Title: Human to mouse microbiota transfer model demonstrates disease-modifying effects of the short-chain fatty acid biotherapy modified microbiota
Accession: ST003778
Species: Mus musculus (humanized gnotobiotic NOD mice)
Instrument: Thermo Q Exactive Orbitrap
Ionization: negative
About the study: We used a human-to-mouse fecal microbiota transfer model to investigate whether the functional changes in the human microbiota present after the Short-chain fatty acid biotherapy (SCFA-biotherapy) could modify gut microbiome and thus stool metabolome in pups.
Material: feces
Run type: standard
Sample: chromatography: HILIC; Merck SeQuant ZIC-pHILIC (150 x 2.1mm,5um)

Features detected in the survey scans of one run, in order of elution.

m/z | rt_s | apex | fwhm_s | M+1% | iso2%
94.987 | 1030 | 3.2e4 | 17 | - | -
398.832 | 1030 | 3.0e4 | 8 | - | -
444.799 | 1032 | 4.5e4 | 96 | - | -
449.803 | 1032 | 3.5e4 | 42 | - | -
494.800 | 1033 | 9.7e4 | 120 | - | -
202.919 | 1033 | 8.5e4 | 111 | - | -
156.952 | 1033 | 3.1e4 | 19 | - | -
178.815 | 1033 | 3.0e4 | 11 | - | -
208.935 | 1034 | 8.9e4 | 194 | - | -
380.848 | 1034 | 6.2e4 | 28 | - | -
94.984 | 1034 | 4.2e4 | 13 | - | -
484.800 | 1035 | 3.4e4 | 59 | - | -
558.775 | 1036 | 5.8e4 | 93 | - | -
387.838 | 1036 | 2.9e4 | 15 | - | -
278.881 | 1037 | 8.6e4 | 162 | - | -
483.804 | 1037 | 5.5e4 | 67 | - | -
589.769 | 1037 | 3.3e4 | 100 | - | -
513.780 | 1038 | 3.1e4 | 35 | - | -
316.870 | 1038 | 1.1e5 | 152 | - | -
372.858 | 1038 | 1.0e5 | 229 | - | -
422.835 | 1039 | 9.1e4 | 110 | - | -
728.714 | 1039 | 3.1e4 | 10 | - | -
247.912 | 1040 | 3.9e4 | 29 | - | -
404.807 | 1040 | 3.5e4 | 146 | - | -
196.936 | 1042 | 8.4e4 | 159 | - | -
528.801 | 1042 | 6.5e4 | 141 | - | -
280.904 | 1042 | 4.1e4 | 85 | - | -
700.716 | 1042 | 3.0e4 | 11 | - | -
469.801 | 1042 | 2.9e4 | 18 | - | -
611.758 | 1043 | 3.3e4 | 91 | - | -
382.858 | 1043 | 3.3e4 | 26 | - | -
592.777 | 1043 | 3.1e4 | 19 | - | -
572.765 | 1043 | 3.0e4 | 20 | - | -
650.735 | 1043 | 3.0e4 | 26 | - | -
518.796 | 1043 | 2.9e4 | 6 | - | -
369.853 | 1044 | 1.2e5 | 151 | - | -
556.781 | 1044 | 5.3e4 | 119 | - | -
227.916 | 1044 | 3.8e4 | 32 | - | -
455.820 | 1045 | 8.2e4 | 98 | - | -
465.817 | 1045 | 3.1e4 | 13 | - | -
134.973 | 1046 | 5.6e4 | 152 | - | -
370.848 | 1046 | 4.5e4 | 15 | - | -
531.809 | 1046 | 4.2e4 | 30 | - | -
662.752 | 1046 | 3.3e4 | 59 | - | -
173.957 | 1047 | 8.1e4 | 160 | - | -
247.912 | 1047 | 3.8e4 | 12 | - | -
555.768 | 1047 | 3.5e4 | 69 | - | -
503.822 | 1047 | 3.5e4 | 46 | - | -
439.844 | 1047 | 3.0e4 | 15 | - | -
419.827 | 1048 | 6.1e4 | 60 | - | -
100.978 | 1048 | 3.4e4 | 14 | - | -
452.811 | 1049 | 9.0e4 | 85 | - | -
550.787 | 1049 | 5.9e4 | 69 | - | -
468.826 | 1050 | 4.8e4 | 88 | - | -
293.865 | 1050 | 3.3e4 | 110 | - | -
418.842 | 1050 | 2.9e4 | 33 | - | -
712.745 | 1051 | 3.1e4 | 8 | - | -
608.749 | 1051 | 2.9e4 | 12 | - | -
467.829 | 1052 | 6.1e4 | 65 | - | -
536.786 | 1052 | 5.5e4 | 33 | 55 | -
461.819 | 1052 | 3.7e4 | 51 | - | -
511.811 | 1052 | 3.0e4 | 12 | - | -
386.866 | 1052 | 3.0e4 | 51 | - | -
544.772 | 1053 | 4.4e4 | 35 | - | -
300.895 | 1053 | 3.3e4 | 27 | - | -
840.693 | 1053 | 3.2e4 | 65 | - | -
289.889 | 1053 | 3.0e4 | 16 | - | -
579.769 | 1053 | 2.9e4 | 30 | - | -
373.859 | 1054 | 3.1e4 | 13 | - | -
628.768 | 1055 | 5.0e4 | 35 | - | -
450.842 | 1056 | 4.0e4 | 77 | - | -
634.763 | 1056 | 3.6e4 | 10 | - | -
160.936 | 1056 | 2.9e4 | 68 | - | -
306.897 | 1057 | 1.3e5 | 305 | - | -
600.764 | 1057 | 5.2e4 | 70 | - | -
696.720 | 1057 | 3.4e4 | 6 | - | -
378.832 | 1058 | 3.9e4 | 64 | - | -
143.071 | 1058 | 3.2e4 | 157 | - | -
429.826 | 1058 | 3.1e4 | 14 | - | -
568.776 | 1059 | 3.1e4 | 18 | - | -
586.758 | 1059 | 2.9e4 | 22 | - | -
678.735 | 1059 | 2.9e4 | 5 | - | -
478.834 | 1060 | 5.5e4 | 67 | - | -
441.816 | 1060 | 5.4e4 | 43 | - | -
403.862 | 1060 | 3.1e4 | 47 | - | -
553.796 | 1061 | 4.3e4 | 35 | - | -
569.771 | 1061 | 3.5e4 | 17 | - | -
486.815 | 1061 | 3.1e4 | 12 | - | -
313.863 | 1062 | 4.6e4 | 80 | - | -
656.749 | 1062 | 4.5e4 | 69 | - | -
706.729 | 1062 | 3.9e4 | 18 | - | -
503.822 | 1062 | 3.4e4 | 12 | - | -
349.856 | 1063 | 1.3e5 | 161 | - | -
305.875 | 1063 | 7.7e4 | 102 | - | -
428.826 | 1063 | 7.4e4 | 86 | - | -
517.802 | 1063 | 5.0e4 | 51 | - | -
614.764 | 1063 | 3.6e4 | 7 | - | -
475.816 | 1064 | 7.0e4 | 83 | - | -
464.822 | 1064 | 6.0e4 | 80 | - | -
497.807 | 1064 | 5.6e4 | 86 | - | -
